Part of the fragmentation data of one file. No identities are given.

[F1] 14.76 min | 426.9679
M/Z  RelativeIntensity
426.9680  999
406.9618  288
